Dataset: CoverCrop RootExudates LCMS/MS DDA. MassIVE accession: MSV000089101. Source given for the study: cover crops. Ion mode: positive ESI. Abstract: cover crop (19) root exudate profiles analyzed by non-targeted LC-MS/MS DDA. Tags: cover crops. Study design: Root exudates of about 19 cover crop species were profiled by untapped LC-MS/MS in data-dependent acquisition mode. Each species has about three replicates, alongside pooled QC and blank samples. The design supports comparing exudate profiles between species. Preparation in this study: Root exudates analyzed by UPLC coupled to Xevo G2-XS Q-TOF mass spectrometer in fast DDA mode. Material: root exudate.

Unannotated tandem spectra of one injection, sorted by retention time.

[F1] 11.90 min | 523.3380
197.081 -> I=49
223.074 -> I=85
236.936 -> I=39
274.946 -> I=34
282.049 -> I=34
285.054 -> I=68
295.167 -> I=39
337.088 -> I=42
413.955 -> I=36
426.275 -> I=56
429.105 -> I=36
442.136 -> I=58
453.117 -> I=100
460.981 -> I=66
465.219 -> I=47
478.039 -> I=34
494.810 -> I=34
496.218 -> I=73

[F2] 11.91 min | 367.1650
123.114 -> I=20
163.032 -> I=20
163.154 -> I=45
164.902 -> I=23
184.071 -> I=23
209.107 -> I=25
212.099 -> I=31
231.104 -> I=39
235.122 -> I=23
239.050 -> I=34
247.131 -> I=24
285.102 -> I=23
290.126 -> I=28
326.214 -> I=34
326.964 -> I=89
326.978 -> I=100
340.271 -> I=22
349.197 -> I=26

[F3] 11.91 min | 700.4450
89.060 -> I=5
115.067 -> I=5
133.097 -> I=9
191.137 -> I=10
239.951 -> I=6
251.047 -> I=8
304.192 -> I=15
311.307 -> I=7
323.021 -> I=5
353.265 -> I=10
388.010 -> I=5
421.794 -> I=9
429.695 -> I=10
450.302 -> I=6
664.425 -> I=9
670.858 -> I=6
685.326 -> I=7
700.448 -> I=100

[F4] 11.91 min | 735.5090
80.946 -> I=30
111.044 -> I=41
133.089 -> I=100
230.058 -> I=35
278.950 -> I=28
321.247 -> I=30
360.242 -> I=45
395.177 -> I=30
439.499 -> I=28
535.365 -> I=34
586.276 -> I=35
611.337 -> I=42
647.374 -> I=31
690.325 -> I=34
693.438 -> I=38
694.961 -> I=42
695.416 -> I=34
701.485 -> I=32

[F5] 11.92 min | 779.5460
89.063 -> I=100
145.121 -> I=36
203.067 -> I=33
479.757 -> I=43
543.706 -> I=31
546.290 -> I=35
612.039 -> I=48
634.346 -> I=41
641.411 -> I=45
661.900 -> I=45
664.607 -> I=43
698.373 -> I=33
719.472 -> I=31
721.535 -> I=38
722.975 -> I=35
735.166 -> I=41

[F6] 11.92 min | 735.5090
147.102 -> I=19
175.104 -> I=64
186.119 -> I=20
293.127 -> I=23
329.014 -> I=21
399.203 -> I=100
409.151 -> I=19
459.838 -> I=23
461.029 -> I=34
562.690 -> I=25
604.410 -> I=48
610.765 -> I=27
626.077 -> I=38
668.460 -> I=22
677.935 -> I=28
678.442 -> I=20
718.420 -> I=20
724.467 -> I=21

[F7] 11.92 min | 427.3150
96.086 -> I=26
121.025 -> I=41
161.133 -> I=32
169.107 -> I=29
178.122 -> I=30
193.081 -> I=30
215.088 -> I=54
225.021 -> I=33
306.253 -> I=30
313.182 -> I=36
340.240 -> I=29
347.193 -> I=30
385.247 -> I=35
386.255 -> I=29
387.278 -> I=52
391.234 -> I=100
398.284 -> I=35
411.325 -> I=32

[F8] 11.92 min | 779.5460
117.089 -> I=4
361.682 -> I=3
382.169 -> I=5
397.236 -> I=5
447.897 -> I=4
580.455 -> I=4
643.378 -> I=8
653.235 -> I=8
667.576 -> I=4
678.471 -> I=3
694.047 -> I=3
710.453 -> I=7
736.495 -> I=4
736.994 -> I=4
739.428 -> I=3
779.556 -> I=100

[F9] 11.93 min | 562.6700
143.145 -> I=44
176.079 -> I=32
185.120 -> I=35
189.029 -> I=33
219.021 -> I=40
257.164 -> I=42
317.168 -> I=46
344.859 -> I=39
396.218 -> I=32
445.415 -> I=32
464.019 -> I=58
475.323 -> I=54
482.459 -> I=37
520.341 -> I=35
522.194 -> I=32
523.091 -> I=35
523.371 -> I=100
545.424 -> I=72

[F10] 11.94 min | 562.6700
130.038 -> I=80
203.027 -> I=60
223.079 -> I=93
223.891 -> I=100
265.106 -> I=70
282.101 -> I=60
305.226 -> I=87
333.108 -> I=60
335.127 -> I=60
354.071 -> I=63
383.093 -> I=73
467.318 -> I=63
517.294 -> I=60
517.332 -> I=67
517.359 -> I=60

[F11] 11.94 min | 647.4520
157.089 -> I=53
157.102 -> I=38
157.110 -> I=100
186.119 -> I=32
193.135 -> I=32
195.061 -> I=33
215.119 -> I=51
234.910 -> I=53
303.337 -> I=31
362.220 -> I=32
389.266 -> I=60
578.458 -> I=37
587.484 -> I=31
595.001 -> I=42
598.761 -> I=36
604.437 -> I=59
619.417 -> I=36
628.331 -> I=36

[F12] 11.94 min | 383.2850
114.087 -> I=30
149.134 -> I=33
153.090 -> I=40
181.091 -> I=37
185.965 -> I=30
189.133 -> I=31
209.090 -> I=37
210.838 -> I=30
217.194 -> I=28
261.870 -> I=30
271.073 -> I=33
285.299 -> I=30
301.962 -> I=43
323.160 -> I=33
331.190 -> I=31
343.272 -> I=43
367.247 -> I=45
383.283 -> I=100

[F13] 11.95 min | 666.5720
117.095 -> I=5
117.102 -> I=6
128.074 -> I=4
133.085 -> I=6
251.166 -> I=7
252.152 -> I=6
281.251 -> I=7
283.261 -> I=53
283.273 -> I=44
284.270 -> I=10
309.281 -> I=100
319.241 -> I=5
387.247 -> I=8
499.095 -> I=7
545.355 -> I=4
563.382 -> I=17
605.168 -> I=4
644.902 -> I=10

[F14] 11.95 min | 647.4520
97.060 -> I=23
110.034 -> I=32
117.089 -> I=100
117.100 -> I=26
209.115 -> I=29
216.932 -> I=26
234.939 -> I=31
240.058 -> I=31
269.042 -> I=23
348.232 -> I=57
365.146 -> I=29
366.224 -> I=25
374.224 -> I=25
505.947 -> I=36
605.392 -> I=23
632.063 -> I=27

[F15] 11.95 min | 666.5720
185.110 -> I=7
227.109 -> I=6
227.163 -> I=6
271.160 -> I=6
281.238 -> I=8
281.254 -> I=6
283.264 -> I=100
284.263 -> I=6
291.218 -> I=6
308.861 -> I=7
309.281 -> I=87
310.282 -> I=31
431.965 -> I=6
457.396 -> I=6
505.335 -> I=10
536.349 -> I=7
582.894 -> I=6
621.419 -> I=8

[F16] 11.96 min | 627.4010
177.112 -> I=77
178.919 -> I=51
223.038 -> I=100
496.347 -> I=79
530.141 -> I=83
535.349 -> I=49
623.951 -> I=62

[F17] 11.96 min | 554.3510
89.060 -> I=57
125.134 -> I=37
147.124 -> I=64
174.074 -> I=32
196.889 -> I=37
283.184 -> I=62
284.186 -> I=32
292.338 -> I=32
305.199 -> I=70
327.209 -> I=79
330.094 -> I=33
356.730 -> I=32
369.861 -> I=32
385.225 -> I=33
405.383 -> I=58
429.318 -> I=62
432.949 -> I=100
478.090 -> I=34

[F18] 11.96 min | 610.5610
166.119 -> I=7
249.203 -> I=5
274.118 -> I=5
283.269 -> I=100
284.261 -> I=10
284.277 -> I=7
288.196 -> I=5
311.301 -> I=7
355.084 -> I=8
379.237 -> I=11
396.220 -> I=6
410.255 -> I=4
425.110 -> I=4
531.379 -> I=7
570.334 -> I=4
592.350 -> I=9
606.623 -> I=5
610.563 -> I=27

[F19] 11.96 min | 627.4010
116.080 -> I=46
203.032 -> I=52
226.106 -> I=52
263.238 -> I=46
356.190 -> I=74
554.377 -> I=37
554.861 -> I=35
564.330 -> I=100

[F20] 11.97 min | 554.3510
85.098 -> I=42
89.047 -> I=14
89.061 -> I=26
113.134 -> I=36
133.088 -> I=100
138.066 -> I=41
177.106 -> I=19
177.116 -> I=17
206.069 -> I=15
245.201 -> I=16
255.267 -> I=21
281.187 -> I=17
284.190 -> I=14
287.862 -> I=22
351.009 -> I=42
355.089 -> I=22
357.080 -> I=15
480.299 -> I=22

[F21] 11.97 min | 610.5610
177.073 -> I=13
193.131 -> I=6
200.202 -> I=13
237.157 -> I=6
255.238 -> I=5
267.080 -> I=17
279.069 -> I=9
283.260 -> I=100
283.273 -> I=27
284.271 -> I=15
303.854 -> I=6
311.296 -> I=9
324.277 -> I=6
422.939 -> I=6
443.306 -> I=6
467.285 -> I=7
538.719 -> I=7
576.886 -> I=7

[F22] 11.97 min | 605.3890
117.092 -> I=92
188.108 -> I=100
253.141 -> I=25
269.065 -> I=24
287.095 -> I=26
314.040 -> I=28
337.167 -> I=26
369.906 -> I=26
388.813 -> I=31
433.988 -> I=28
438.232 -> I=55
502.141 -> I=26
505.298 -> I=39
511.506 -> I=37
522.926 -> I=25
538.227 -> I=45
550.331 -> I=35
562.376 -> I=25

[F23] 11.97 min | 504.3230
221.124 -> I=100
224.159 -> I=24
247.054 -> I=26
257.149 -> I=24
259.138 -> I=43
283.171 -> I=57
301.896 -> I=62
303.066 -> I=32
305.148 -> I=61
317.172 -> I=24
329.238 -> I=24
385.169 -> I=27
391.882 -> I=27
445.365 -> I=32
462.292 -> I=28
463.197 -> I=27
472.366 -> I=34

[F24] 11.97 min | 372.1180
57.074 -> I=14
121.065 -> I=6
121.071 -> I=5
121.101 -> I=6
125.070 -> I=14
149.095 -> I=33
149.107 -> I=10
150.107 -> I=7
234.138 -> I=5
244.206 -> I=5
260.017 -> I=47
261.026 -> I=8
267.006 -> I=9
316.082 -> I=100
316.096 -> I=43
317.076 -> I=6
317.088 -> I=14
317.100 -> I=6

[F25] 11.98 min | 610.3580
174.073 -> I=16
211.101 -> I=12
211.117 -> I=12
215.148 -> I=12
283.268 -> I=100
353.207 -> I=11
405.246 -> I=31
415.035 -> I=13
422.169 -> I=12
477.735 -> I=19
483.001 -> I=13
513.285 -> I=13
525.129 -> I=18
535.342 -> I=20
564.172 -> I=11
565.363 -> I=11
569.383 -> I=16
606.353 -> I=12

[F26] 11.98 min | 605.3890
59.052 -> I=28
112.114 -> I=33
114.908 -> I=33
123.085 -> I=77
133.087 -> I=39
173.096 -> I=38
226.962 -> I=30
325.134 -> I=48
387.193 -> I=31
436.295 -> I=100
457.288 -> I=34
461.278 -> I=33
485.330 -> I=30
518.396 -> I=31
525.347 -> I=38
547.464 -> I=30
565.392 -> I=47
597.383 -> I=30

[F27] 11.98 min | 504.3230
100.116 -> I=88
107.965 -> I=49
168.146 -> I=44
185.165 -> I=47
217.145 -> I=42
261.167 -> I=42
273.099 -> I=49
289.141 -> I=51
298.143 -> I=100
299.087 -> I=60
305.156 -> I=51
306.152 -> I=91
331.267 -> I=44
345.202 -> I=42
423.362 -> I=42
431.279 -> I=49
443.377 -> I=44
461.399 -> I=56

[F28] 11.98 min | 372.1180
121.066 -> I=6
121.105 -> I=4
149.097 -> I=14
166.986 -> I=5
167.993 -> I=4
186.163 -> I=3
260.020 -> I=54
265.310 -> I=3
316.082 -> I=100
317.084 -> I=5
317.097 -> I=10

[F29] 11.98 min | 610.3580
101.065 -> I=14
129.095 -> I=34
173.099 -> I=20
243.111 -> I=16
271.210 -> I=16
283.263 -> I=100
310.864 -> I=15
331.106 -> I=16
335.204 -> I=18
361.312 -> I=14
364.203 -> I=24
371.908 -> I=23
382.194 -> I=26
495.419 -> I=15
591.434 -> I=16
592.368 -> I=28
592.489 -> I=18
610.357 -> I=25

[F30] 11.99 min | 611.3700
97.109 -> I=100
136.105 -> I=61
183.954 -> I=44
189.054 -> I=43
199.074 -> I=70
225.039 -> I=46
283.262 -> I=74
283.271 -> I=67
284.277 -> I=63
309.196 -> I=48
337.955 -> I=65
395.243 -> I=85
423.151 -> I=44
459.340 -> I=44
460.948 -> I=67
491.323 -> I=46
509.794 -> I=94
577.878 -> I=56

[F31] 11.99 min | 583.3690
107.084 -> I=32
133.085 -> I=27
149.042 -> I=24
177.117 -> I=88
252.139 -> I=33
257.094 -> I=25
283.175 -> I=41
283.186 -> I=35
301.928 -> I=31
392.815 -> I=39
397.243 -> I=29
422.671 -> I=100
448.219 -> I=43
464.336 -> I=36
523.376 -> I=32
527.289 -> I=36
555.339 -> I=27
556.318 -> I=25

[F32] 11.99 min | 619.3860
213.133 -> I=39
232.127 -> I=98
239.152 -> I=39
246.928 -> I=37
276.199 -> I=80
279.155 -> I=43
284.266 -> I=86
303.261 -> I=53
339.202 -> I=35
387.245 -> I=39
423.255 -> I=45
423.280 -> I=37
428.901 -> I=37
442.300 -> I=100
492.578 -> I=75
536.375 -> I=39
579.315 -> I=45
602.293 -> I=37

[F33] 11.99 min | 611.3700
127.003 -> I=50
150.055 -> I=89
169.197 -> I=47
182.107 -> I=55
239.847 -> I=66
283.257 -> I=74
283.267 -> I=50
293.088 -> I=47
311.295 -> I=63
333.071 -> I=100
339.291 -> I=53
340.969 -> I=63
350.172 -> I=53
370.220 -> I=58
443.319 -> I=58
450.341 -> I=55
464.116 -> I=63
583.872 -> I=87

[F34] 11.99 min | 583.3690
115.082 -> I=43
137.139 -> I=100
189.162 -> I=45
197.879 -> I=38
223.144 -> I=43
265.166 -> I=43
312.294 -> I=68
325.134 -> I=54
393.679 -> I=38
404.753 -> I=55
419.306 -> I=37
451.396 -> I=49
490.997 -> I=94
542.986 -> I=55
543.359 -> I=54
555.424 -> I=42
569.355 -> I=51
573.729 -> I=55

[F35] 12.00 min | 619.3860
124.041 -> I=30
140.069 -> I=30
230.119 -> I=39
244.152 -> I=35
250.179 -> I=32
275.087 -> I=88
299.048 -> I=38
313.169 -> I=38
317.169 -> I=100
363.162 -> I=58
404.217 -> I=42
445.105 -> I=39
451.145 -> I=61
560.322 -> I=30
570.400 -> I=38
597.057 -> I=42
597.367 -> I=32
601.878 -> I=39

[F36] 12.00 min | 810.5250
171.930 -> I=3
175.131 -> I=3
356.075 -> I=5
524.206 -> I=5
526.422 -> I=5
533.392 -> I=6
560.370 -> I=3
571.175 -> I=4
606.712 -> I=3
659.918 -> I=4
667.144 -> I=5
723.906 -> I=3
729.806 -> I=3
747.505 -> I=4
762.733 -> I=9
770.929 -> I=6
794.461 -> I=4
810.532 -> I=100

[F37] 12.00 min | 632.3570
59.053 -> I=78
145.127 -> I=33
159.136 -> I=44
181.951 -> I=37
260.935 -> I=74
280.119 -> I=43
283.167 -> I=76
323.149 -> I=41
357.052 -> I=37
360.863 -> I=67
366.107 -> I=35
378.855 -> I=44
481.731 -> I=63
491.236 -> I=44
520.526 -> I=37
547.277 -> I=63
552.457 -> I=37
560.205 -> I=100

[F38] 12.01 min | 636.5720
80.944 -> I=7
107.968 -> I=9
194.128 -> I=7
249.092 -> I=8
283.264 -> I=100
284.262 -> I=12
309.279 -> I=49
310.278 -> I=23
451.353 -> I=8
503.291 -> I=14
517.372 -> I=9
554.976 -> I=8
557.377 -> I=10
579.387 -> I=9
608.383 -> I=10
619.401 -> I=13
621.696 -> I=11
624.369 -> I=8

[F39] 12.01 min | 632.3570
140.070 -> I=42
147.111 -> I=37
219.100 -> I=42
285.134 -> I=53
291.220 -> I=42
313.114 -> I=46
323.259 -> I=49
387.060 -> I=46
427.013 -> I=40
443.203 -> I=44
476.305 -> I=42
502.144 -> I=63
535.840 -> I=74
565.295 -> I=67
601.276 -> I=100
615.322 -> I=54
616.473 -> I=49
621.467 -> I=46

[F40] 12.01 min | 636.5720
205.145 -> I=12
277.902 -> I=13
281.260 -> I=11
283.262 -> I=100
283.276 -> I=38
284.284 -> I=13
299.161 -> I=11
309.275 -> I=48
309.288 -> I=46
326.011 -> I=14
362.942 -> I=11
420.846 -> I=11
423.026 -> I=16
451.292 -> I=18
511.125 -> I=13
596.017 -> I=13
609.408 -> I=19
617.710 -> I=12

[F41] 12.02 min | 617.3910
64.982 -> I=48
171.080 -> I=54
175.135 -> I=37
207.064 -> I=44
231.059 -> I=67
233.166 -> I=35
265.177 -> I=43
265.204 -> I=35
317.111 -> I=50
327.215 -> I=39
376.392 -> I=39
515.320 -> I=48
524.677 -> I=78
554.370 -> I=35
572.239 -> I=35
579.402 -> I=35
583.894 -> I=100
605.664 -> I=93

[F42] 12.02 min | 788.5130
117.021 -> I=3
156.048 -> I=5
231.207 -> I=4
241.160 -> I=3
249.126 -> I=4
289.231 -> I=4
368.316 -> I=3
371.197 -> I=3
439.458 -> I=3
500.097 -> I=3
504.335 -> I=3
555.319 -> I=4
574.856 -> I=3
601.701 -> I=3
679.717 -> I=3
685.021 -> I=3
773.708 -> I=3
788.518 -> I=100

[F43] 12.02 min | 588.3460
57.070 -> I=31
151.028 -> I=55
263.107 -> I=34
275.228 -> I=34
281.104 -> I=44
289.171 -> I=100
305.265 -> I=39
311.286 -> I=40
348.194 -> I=63
355.240 -> I=81
389.290 -> I=37
425.067 -> I=76
432.762 -> I=37
472.951 -> I=32
502.981 -> I=42
525.277 -> I=32
554.375 -> I=37
563.375 -> I=32

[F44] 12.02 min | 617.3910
101.097 -> I=5
105.072 -> I=5
131.073 -> I=4
136.058 -> I=4
148.105 -> I=4
171.123 -> I=4
233.045 -> I=4
257.001 -> I=9
273.202 -> I=8
375.307 -> I=6
415.248 -> I=4
448.220 -> I=4
473.336 -> I=8
511.208 -> I=4
515.352 -> I=13
524.339 -> I=8
583.535 -> I=5
617.385 -> I=100

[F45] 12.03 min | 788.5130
103.034 -> I=4
115.117 -> I=6
173.157 -> I=5
201.157 -> I=5
308.873 -> I=7
384.055 -> I=3
429.163 -> I=3
468.677 -> I=3
520.223 -> I=3
525.278 -> I=3
541.383 -> I=4
555.373 -> I=5
605.342 -> I=3
617.365 -> I=3
637.932 -> I=5
688.765 -> I=3
786.436 -> I=4
788.512 -> I=100

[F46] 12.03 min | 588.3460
55.057 -> I=34
101.063 -> I=36
211.118 -> I=48
214.117 -> I=50
315.290 -> I=38
348.221 -> I=47
376.230 -> I=47
389.314 -> I=38
401.284 -> I=43
445.208 -> I=41
448.309 -> I=62
474.290 -> I=45
475.381 -> I=41
515.852 -> I=100
523.738 -> I=55
529.427 -> I=36
541.469 -> I=62
578.270 -> I=45

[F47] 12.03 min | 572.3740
144.076 -> I=37
175.140 -> I=33
178.119 -> I=70
200.943 -> I=100
201.109 -> I=34
210.167 -> I=94
313.037 -> I=42
349.147 -> I=39
375.188 -> I=36
384.252 -> I=73
398.419 -> I=51
403.078 -> I=34
429.985 -> I=37
457.293 -> I=36
533.983 -> I=61
544.999 -> I=37
559.008 -> I=57
562.875 -> I=36

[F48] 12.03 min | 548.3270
80.948 -> I=40
101.096 -> I=33
108.094 -> I=56
158.127 -> I=40
176.155 -> I=40
213.198 -> I=32
253.039 -> I=32
264.155 -> I=43
265.158 -> I=32
284.332 -> I=40
317.213 -> I=44
377.220 -> I=38
389.279 -> I=100
406.170 -> I=43
435.348 -> I=40
462.343 -> I=87
463.225 -> I=33
478.748 -> I=37

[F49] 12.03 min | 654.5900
173.118 -> I=4
255.232 -> I=8
255.827 -> I=4
266.174 -> I=5
269.247 -> I=38
283.264 -> I=79
284.275 -> I=7
289.204 -> I=4
297.281 -> I=19
298.291 -> I=23
311.297 -> I=43
423.263 -> I=4
480.679 -> I=4
549.463 -> I=4
565.360 -> I=12
614.957 -> I=4
616.063 -> I=5
654.598 -> I=100

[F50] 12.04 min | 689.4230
115.117 -> I=100
168.071 -> I=49
171.117 -> I=66
191.143 -> I=59
227.130 -> I=44
233.051 -> I=83
273.140 -> I=44
300.161 -> I=68
333.194 -> I=66
352.937 -> I=83
357.088 -> I=54
418.802 -> I=59
489.297 -> I=63
497.397 -> I=71
500.946 -> I=46
598.870 -> I=61
607.945 -> I=56
671.711 -> I=73

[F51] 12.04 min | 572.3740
81.028 -> I=31
117.089 -> I=35
133.083 -> I=49
175.130 -> I=32
177.151 -> I=66
197.124 -> I=41
215.177 -> I=41
226.945 -> I=35
253.078 -> I=44
287.315 -> I=100
332.725 -> I=41
371.236 -> I=81
412.976 -> I=36
456.655 -> I=79
485.268 -> I=66
523.644 -> I=50
544.381 -> I=51
569.338 -> I=45

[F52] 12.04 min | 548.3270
101.018 -> I=60
117.097 -> I=95
150.067 -> I=58
186.104 -> I=58
195.144 -> I=60
216.994 -> I=62
231.137 -> I=50
249.178 -> I=67
252.988 -> I=45
265.135 -> I=62
267.021 -> I=50
275.091 -> I=70
275.234 -> I=45
294.169 -> I=47
307.111 -> I=50
449.146 -> I=90
474.321 -> I=62
545.175 -> I=100

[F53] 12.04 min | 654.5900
117.092 -> I=11
206.022 -> I=11
255.231 -> I=10
269.240 -> I=24
269.253 -> I=20
283.249 -> I=20
283.258 -> I=47
283.269 -> I=49
284.266 -> I=17
297.275 -> I=100
368.889 -> I=12
431.374 -> I=10
462.026 -> I=9
486.114 -> I=11
531.793 -> I=9
558.709 -> I=9
626.385 -> I=21
636.336 -> I=13

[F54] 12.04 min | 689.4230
89.053 -> I=27
150.947 -> I=33
157.118 -> I=26
158.095 -> I=27
159.135 -> I=33
216.135 -> I=26
233.167 -> I=53
281.196 -> I=31
281.216 -> I=27
313.174 -> I=26
368.216 -> I=36
447.248 -> I=26
447.291 -> I=27
456.016 -> I=86
504.318 -> I=29
559.873 -> I=26
620.835 -> I=42
655.916 -> I=100

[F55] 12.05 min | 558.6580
102.068 -> I=48
117.095 -> I=58
133.083 -> I=42
192.844 -> I=48
199.127 -> I=42
199.147 -> I=98
207.146 -> I=62
223.894 -> I=42
252.883 -> I=82
315.053 -> I=42
378.936 -> I=52
389.113 -> I=48
441.738 -> I=66
453.165 -> I=48
499.376 -> I=54
525.351 -> I=46
538.490 -> I=100
549.852 -> I=56

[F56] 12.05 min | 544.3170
194.032 -> I=7
197.168 -> I=8
275.098 -> I=7
330.996 -> I=12
334.840 -> I=11
437.528 -> I=7
463.187 -> I=7
464.203 -> I=9
466.951 -> I=17
482.396 -> I=7
498.359 -> I=10
499.269 -> I=10
504.337 -> I=22
504.355 -> I=53
528.666 -> I=21
532.373 -> I=7
540.336 -> I=8
544.320 -> I=100

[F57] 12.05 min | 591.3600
88.055 -> I=9
89.058 -> I=8
109.101 -> I=9
171.085 -> I=10
245.145 -> I=8
256.262 -> I=7
323.166 -> I=8
324.004 -> I=9
333.100 -> I=15
356.203 -> I=10
390.270 -> I=16
435.785 -> I=12
490.095 -> I=9
503.261 -> I=10
523.408 -> I=10
529.333 -> I=10
573.680 -> I=12
591.363 -> I=100

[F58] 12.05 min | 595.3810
105.066 -> I=38
115.076 -> I=44
131.103 -> I=31
159.148 -> I=82
217.091 -> I=54
275.081 -> I=32
385.209 -> I=37
392.278 -> I=56
402.349 -> I=37
461.289 -> I=47
500.417 -> I=65
515.172 -> I=54
537.286 -> I=32
554.369 -> I=65
554.393 -> I=43
573.344 -> I=100
573.692 -> I=50
595.376 -> I=37

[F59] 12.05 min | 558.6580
89.063 -> I=30
158.962 -> I=21
177.086 -> I=20
209.790 -> I=38
219.211 -> I=28
258.135 -> I=24
422.127 -> I=39
438.693 -> I=100
440.102 -> I=27
447.350 -> I=24
467.997 -> I=21
504.756 -> I=25
509.304 -> I=22
514.258 -> I=28
518.271 -> I=21
534.940 -> I=22
536.996 -> I=25
541.468 -> I=24

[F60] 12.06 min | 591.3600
105.066 -> I=25
167.015 -> I=22
186.999 -> I=48
236.140 -> I=33
247.073 -> I=24
253.178 -> I=24
296.295 -> I=34
315.204 -> I=38
323.138 -> I=27
356.934 -> I=26
389.268 -> I=25
425.320 -> I=30
527.309 -> I=53
533.233 -> I=47
540.099 -> I=23
571.686 -> I=42
573.693 -> I=100
574.425 -> I=23
